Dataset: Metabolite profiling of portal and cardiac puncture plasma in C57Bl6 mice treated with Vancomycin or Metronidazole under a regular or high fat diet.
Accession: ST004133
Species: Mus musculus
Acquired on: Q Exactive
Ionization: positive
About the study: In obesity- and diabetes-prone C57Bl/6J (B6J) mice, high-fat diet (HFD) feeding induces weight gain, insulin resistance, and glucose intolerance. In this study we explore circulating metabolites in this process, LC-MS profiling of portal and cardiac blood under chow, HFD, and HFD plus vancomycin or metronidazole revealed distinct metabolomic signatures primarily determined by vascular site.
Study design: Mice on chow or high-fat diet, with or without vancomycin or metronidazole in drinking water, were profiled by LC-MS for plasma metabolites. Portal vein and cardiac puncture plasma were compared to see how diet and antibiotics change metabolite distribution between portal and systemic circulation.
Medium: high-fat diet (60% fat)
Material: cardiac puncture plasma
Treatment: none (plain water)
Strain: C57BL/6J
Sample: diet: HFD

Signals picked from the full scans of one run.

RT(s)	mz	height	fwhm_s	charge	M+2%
460	189.051	2.7e5	3	-	-
460	146.980	2.4e5	14	-	-
460	608.307	2.4e5	2	1	-
460	196.877	8.5e5	2	-	-
460	233.077	3.4e5	4	-	-
460	342.858	3.3e5	3	-	-
461	106.950	7.4e5	4	-	-
461	588.339	5.8e5	3	1	-
461	280.837	2.2e5	3	-	-
461	244.047	1.9e5	4	-	-
461	174.895	1.4e6	4	-	-
461	576.339	7.6e5	3	1	10
461	426.819	4.3e5	3	-	-
461	453.734	4.0e5	3	2	-
461	480.342	3.1e5	3	1	-
461	277.103	1.8e5	4	-	-
461	674.276	1.8e5	5	-	-
461	464.199	4.0e5	3	2	-
461	176.893	2.3e5	4	-	-
462	212.851	1.8e6	4	-	-
462	296.811	4.0e5	3	-	-
462	610.713	3.9e5	2	-	-
462	214.849	3.8e5	4	-	-
462	380.772	3.3e5	3	-	-
462	510.781	3.0e5	4	-	-
462	190.911	2.7e6	5	1	15
462	542.729	1.9e6	3	1	55
462	358.832	1.4e6	4	1	27
462	442.793	1.3e6	3	1	44
462	526.755	9.8e5	3	-	-
462	528.753	4.2e5	3	-	-
462	710.647	3.6e5	2	-	-
462	694.673	2.9e5	2	-	-
462	774.211	2.3e5	4	-	-
462	458.767	2.6e6	3	1	40
462	374.806	1.7e6	3	1	37
462	626.688	5.4e5	2	-	-
462	210.881	3.8e5	3	-	-
462	462.764	3.5e5	2	-	-
462	628.686	3.1e5	2	-	-
462	712.646	2.6e5	2	-	-
462	609.291	2.2e5	3	-	-
462	105.110	1.5e6	5	-	-
462	690.251	8.5e5	3	1	22
462	586.324	4.3e5	4	-	-
462	546.724	2.9e5	2	-	-
462	612.712	2.3e5	2	-	-
463	570.342	8.7e5	4	1	-
463	294.841	6.8e5	3	-	-
463	126.920	3.1e5	4	-	-
463	79.989	3.0e5	5	-	-
463	696.673	1.8e5	2	-	-
463	730.244	2.2e6	3	1	25
463	642.252	1.3e6	3	1	13
463	252.044	8.0e5	4	-	-
463	608.291	7.0e5	4	-	-
463	124.928	2.7e5	3	-	-
463	71.808	2.1e5	3	-	-
463	166.950	1.9e5	3	-	-
463	726.213	3.6e5	3	1	-
463	798.230	2.7e5	4	-	-
463	561.293	1.8e5	3	-	-
463	120.065	2.6e6	1	-	-
463	86.096	1.6e6	2	1	-
464	254.160	1.9e5	5	-	-
464	548.370	7.1e5	4	1	-
464	714.269	6.1e5	4	1	-
464	207.206	2.8e5	7	-	-
464	86.096	1.8e6	3	-	-
464	630.309	1.4e6	5	1	12
464	618.252	8.7e5	3	1	15
464	131.090	4.7e5	4	-	-
464	279.937	4.3e5	3	-	-
464	506.358	2.9e5	3	-	-
464	702.212	2.4e5	2	-	-
464	584.307	1.7e6	4	-	-
464	666.252	1.3e6	3	-	-
464	363.897	3.2e5	2	-	-
464	247.127	2.3e5	4	-	-
465	750.211	3.5e5	3	-	-
465	734.238	2.8e5	2	-	-
465	556.276	2.4e5	1	-	-
465	651.281	2.2e5	3	-	-
465	368.065	2.2e5	2	-	-
465	537.295	1.9e5	2	-	-
465	330.109	5.8e5	3	1	-
465	223.971	5.1e5	3	-	-
465	347.924	2.5e5	3	-	-
465	261.926	2.0e5	2	-	-
465	728.227	1.9e5	3	-	-
465	585.312	7.1e5	2	-	-
465	667.255	4.6e5	3	-	-
465	719.335	2.7e5	2	-	-
466	644.269	7.2e5	3	1	-
466	263.963	2.4e5	3	-	-
466	84.044	2.1e5	3	-	-
466	102.054	1.8e6	3	1	-
466	650.278	6.6e5	3	-	-
466	628.294	6.1e5	3	1	-
466	207.997	2.4e5	4	-	-
466	245.952	1.8e5	2	-	-
466	74.060	9.8e5	4	-	-
466	130.049	7.5e5	3	-	-
467	548.309	1.6e6	3	1	8
467	180.002	1.6e6	3	-	-
467	104.070	5.6e5	3	-	-
467	139.122	2.0e5	4	-	-
467	158.921	2.3e5	3	-	-
467	532.278	2.3e5	3	-	-
467	102.127	2.6e6	9	-	-
467	164.028	3.9e5	3	-	-
467	144.981	2.5e5	5	-	-
467	106.049	1.8e6	1	-	-
467	143.154	2.5e5	4	-	-
467	612.319	1.8e5	3	-	-
468	376.205	2.7e5	2	-	-
468	580.276	2.6e5	3	-	-
468	282.118	2.3e5	3	-	-
468	189.051	1.8e5	2	-	-
468	532.335	4.6e5	3	-	-
468	150.112	3.8e5	2	-	-
468	81.017	3.5e5	26	-	-
468	626.278	6.0e5	3	1	-
468	130.086	5.0e5	4	-	-
468	100.075	1.8e5	4	-	-
469	165.987	7.9e5	4	-	-
469	181.961	4.7e5	3	-	-
469	423.272	1.9e5	2	-	-
469	246.168	9.2e5	4	1	-
469	610.304	3.1e5	3	-	-
469	561.293	2.8e5	2	-	-
469	141.000	2.7e5	19	-	-
469	602.279	5.3e5	8	-	-
470	560.289	1.1e6	3	-	-
470	86.096	1.0e6	6	-	-
470	130.082	3.0e5	5	-	-
470	124.999	2.1e5	3	-	-
470	150.013	5.6e5	5	-	-
470	88.039	6.1e5	3	-	-
470	478.327	5.1e5	4	-	-
470	508.337	6.7e5	5	-	-
471	510.389	7.1e5	4	1	-
471	465.283	6.4e5	2	2	-
471	479.331	3.2e5	3	-	-
471	423.272	2.1e5	2	-	-
471	599.435	2.1e5	3	-	-
471	124.333	1.9e5	3	-	-
471	124.082	9.2e5	4	-	-
471	541.366	3.5e5	3	-	-
472	777.980	3.7e5	2	2	-
472	128.070	1.8e5	2	-	-
472	765.980	2.9e5	2	-	-
472	116.106	2.3e5	4	-	-
472	452.275	2.0e5	1	-	-
473	540.363	1.1e6	3	-	-
473	245.148	1.9e5	3	-	-
473	766.482	2.2e5	2	-	-
473	556.276	1.9e5	5	-	-
473	120.101	1.5e6	2	1	-
473	508.373	1.1e6	4	1	-
473	586.305	6.8e5	7	1	-
473	239.147	2.4e5	26	-	-
474	134.018	6.6e5	1	-	-
474	90.976	4.4e5	5	-	-
475	482.322	1.9e6	4	1	-
475	532.277	1.5e6	3	1	-
476	421.257	2.1e5	4	2	-
476	516.303	1.5e6	4	1	-
476	504.303	6.0e5	3	1	-
476	697.333	1.9e5	4	1	-
476	629.346	8.7e5	4	1	-
476	520.278	4.9e5	3	1	9
476	645.320	2.7e5	3	1	-
476	627.331	2.6e5	3	1	-
476	646.120	2.5e5	3	1	-
476	758.562	2.5e5	9	-	-
476	653.347	2.4e5	4	-	-
476	492.214	2.1e5	4	1	-
477	522.353	4.4e5	6	-	-
477	562.323	3.8e5	6	1	12
477	492.306	2.7e5	4	1	-
477	372.049	7.0e5	3	1	8
477	329.007	5.0e5	4	1	4
477	149.992	1.8e6	4	1	7
477	520.314	1.0e6	3	-	-
477	165.966	8.6e5	3	1	15
477	313.034	8.4e5	4	1	-
477	261.021	3.4e5	3	1	6
477	578.134	3.4e5	3	-	-
477	689.161	2.0e5	3	1	-
477	356.075	2.1e6	3	1	-
477	615.367	5.5e5	3	1	7
477	535.092	2.2e5	4	-	-
477	572.326	2.1e5	3	1	-
478	245.047	8.5e5	3	1	-
478	467.105	3.4e5	3	1	-
478	131.081	1.9e5	4	-	-
478	504.340	2.1e6	3	1	3
478	521.317	2.5e5	4	-	-
478	786.594	2.4e5	9	-	-
478	566.318	2.1e5	4	-	-
478	782.562	1.8e5	6	-	-
478	348.068	1.6e6	6	-	-
478	546.351	5.3e5	5	1	-
478	370.050	2.7e5	6	1	-
478	468.306	2.5e6	3	1	-
478	490.288	1.4e6	3	1	-
478	534.314	4.8e5	3	1	-
478	601.316	3.3e5	2	1	-
479	91.058	1.0e6	2	-	-
479	506.262	8.7e5	3	1	8
479	550.288	3.9e5	3	1	-
479	118.060	6.4e5	2	-	-
479	156.016	3.6e5	3	-	-
479	512.332	8.9e5	4	1	6
479	140.042	2.1e5	3	-	-
480	202.118	1.3e6	7	-	-
480	104.106	1.1e6	3	-	-
480	143.154	3.7e5	52	-	-
480	167.153	2.0e5	20	-	-
480	355.279	1.2e6	4	1	-
480	118.060	7.3e5	2	-	-
480	487.296	4.7e5	4	2	-
480	131.117	3.2e5	3	-	-
480	474.288	3.0e5	6	2	-
480	445.285	1.9e5	5	2	-
481	114.091	5.2e5	2	-	-
481	106.086	3.7e5	3	-	-
481	304.173	3.7e5	4	1	-
481	103.131	2.5e5	36	-	-
481	173.200	2.5e5	20	-	-
481	143.117	8.9e5	2	-	-
482	139.122	2.7e5	20	-	-
482	563.798	2.4e5	4	2	-
482	143.117	1.1e6	2	1	-
482	126.091	5.9e5	4	1	-
482	217.103	1.9e5	14	-	-
483	254.134	2.7e5	3	1	-
483	233.677	2.1e5	3	-	-
483	167.633	1.8e5	3	2	-
483	334.258	6.0e5	4	1	-
483	429.243	2.2e5	5	-	-
484	130.086	2.3e6	1	-	-
484	204.675	2.3e5	3	-	-
484	154.047	1.9e5	2	-	-
485	87.055	4.6e5	4	-	-
485	354.137	3.4e5	3	1	-
485	535.297	2.4e5	4	-	-
485	391.121	6.5e5	3	1	7
485	542.319	5.0e5	4	1	-
485	546.351	3.5e5	4	1	-
485	208.971	3.5e5	3	-	-
485	135.976	3.2e5	4	-	-
485	331.058	2.9e5	3	1	-
485	562.323	2.8e5	5	-	-
485	134.044	2.0e5	8	-	-
485	177.024	1.9e6	3	1	-
485	171.016	1.3e6	2	1	7
485	192.998	1.1e6	3	1	7
485	519.322	2.8e5	4	-	-
485	116.034	2.2e5	5	-	-
485	371.050	2.0e5	3	-	-
485	633.319	1.8e5	3	2	-
485	120.003	1.3e6	4	1	-
485	647.314	5.0e5	3	2	-
485	625.332	4.3e5	2	2	-
485	658.305	2.2e5	4	1	-
485	274.037	2.0e5	3	-	-
486	427.300	3.8e5	6	2	-
486	636.323	3.1e5	3	2	-
486	443.270	2.4e5	4	2	-
486	174.049	2.3e5	3	-	-
486	152.067	3.3e5	2	-	-
487	345.137	1.5e6	3	1	4
487	496.301	6.1e5	10	2	-
487	173.077	3.3e5	13	1	-
488	348.745	2.2e5	4	2	-
488	169.057	1.1e6	1	-	-
490	151.143	3.0e6	3	1	-
490	509.309	3.8e5	5	-	-
490	185.022	2.0e5	2	-	-
490	131.046	1.9e5	1	-	-
491	467.230	2.0e5	5	2	-
491	247.165	1.2e6	10	-	-
491	272.206	3.2e5	4	-	-
491	187.029	3.0e6	5	1	-
491	127.049	2.3e5	3	-	-
491	418.294	2.0e5	4	-	-
492	76.075	3.0e6	1	-	-
492	315.125	1.6e6	4	1	-
492	337.107	9.7e5	5	1	-
492	359.089	6.9e5	6	-	-
492	203.113	6.1e5	3	-	-
492	302.157	3.1e5	3	-	-
492	293.143	1.9e5	2	-	-
492	85.047	1.8e5	3	-	-
492	101.070	2.8e6	3	1	-
492	148.073	2.3e6	4	1	-
492	488.164	1.7e6	3	1	10
492	207.013	1.3e6	6	-	-
492	171.075	1.2e6	3	1	-
492	244.586	1.1e6	3	2	-
492	102.054	3.3e5	4	-	-
492	526.120	3.2e5	4	-	-
492	186.028	3.2e5	3	-	-
492	222.987	2.7e5	5	-	-
492	193.057	2.2e5	2	-	-
492	168.005	6.2e5	5	-	-
492	170.055	5.8e5	5	-	-
492	219.096	5.1e5	4	-	-
492	129.065	2.6e5	2	-	-
492	154.097	2.4e5	3	-	-
492	543.113	2.3e5	5	-	-
492	695.186	2.3e5	4	-	-
492	474.285	2.1e5	3	-	-
492	167.021	2.0e6	5	-	-
492	161.091	5.1e5	3	-	-
492	116.065	4.0e5	3	-	-
492	241.078	2.2e5	2	-	-
492	160.040	2.0e5	3	-	-
493	186.035	2.1e6	5	-	-
493	375.062	2.8e5	6	-	-
493	131.046	4.2e5	3	-	-
493	70.065	3.0e6	2	-	-
493	290.158	1.8e6	3	1	-
493	527.140	6.3e5	6	1	-
493	81.017	3.8e5	18	-	-
493	133.060	2.5e5	4	-	-
493	269.693	2.0e5	2	-	-
494	203.138	9.2e5	3	1	-
494	124.086	2.4e5	5	-	-
494	510.146	1.8e5	5	-	-
495	137.070	2.6e6	1	-	-
495	104.106	1.9e6	1	-	-
495	506.204	3.6e5	2	1	-
495	114.066	2.0e5	3	-	-
495	240.100	5.0e5	3	-	-
495	138.052	4.3e5	2	-	-
495	160.034	3.8e5	3	-	-
495	172.560	3.5e5	3	-	-
495	70.065	2.0e6	1	-	-
495	518.315	1.2e6	10	2	-
495	512.332	2.5e5	4	1	-
496	217.128	3.0e5	2	-	-
496	276.179	3.5e5	3	1	-
496	172.058	1.7e6	3	1	-
496	398.091	9.7e5	3	1	10
496	382.117	8.4e5	3	1	-
496	180.571	3.9e5	3	2	-
496	413.320	2.7e5	3	1	-
496	719.261	2.6e5	2	1	-
497	220.018	5.6e5	4	1	39
497	207.164	2.4e5	3	-	-
499	245.179	3.2e5	3	-	-
499	243.182	9.1e5	3	-	-
500	207.206	7.0e5	2	-	-
501	90.976	2.2e5	11	-	-
501	199.156	4.5e5	4	2	-
501	366.118	3.9e5	4	-	-
501	148.113	2.1e5	6	-	-
502	365.114	2.0e6	4	-	-
503	240.179	1.9e5	5	-	-
503	540.327	1.4e6	7	2	-
504	136.047	1.5e6	1	-	-
504	357.295	1.3e6	3	1	-
504	385.289	9.7e5	4	1	-
504	179.151	2.0e5	3	2	-
504	276.142	4.3e5	4	1	-
504	126.054	1.9e5	19	-	-
505	379.174	9.7e5	3	1	5
505	132.069	1.4e6	3	-	-
505	133.073	2.7e6	1	-	-
505	111.020	2.9e5	2	-	-
505	163.964	2.3e5	6	-	-
506	118.064	2.6e5	37	-	-
506	375.713	8.5e5	4	2	-
506	202.074	4.6e5	3	-	-
506	145.954	4.4e5	12	-	-
506	496.337	3.1e5	9	-	-
506	152.021	2.7e5	8	-	-
506	612.796	2.4e5	2	-	-
506	128.070	2.0e5	14	-	-
506	403.140	1.9e5	3	-	-
506	547.264	1.2e6	4	1	-
506	176.040	6.9e5	5	-	-
506	234.000	6.1e5	4	-	-
506	307.108	4.5e5	4	-	-
506	301.100	3.1e5	3	-	-
506	141.983	3.0e5	13	-	-
506	432.169	2.9e5	4	-	-
507	90.054	2.9e6	4	-	-
507	678.330	8.1e5	4	1	-
507	275.027	3.1e5	3	-	-
507	155.055	2.4e5	5	-	-
507	743.865	1.9e5	2	2	-
507	525.282	4.9e5	3	-	-
507	163.122	4.7e5	5	-	-
507	438.177	3.5e5	4	-	-
507	205.081	3.3e5	4	-	-
507	286.123	2.3e5	4	-	-
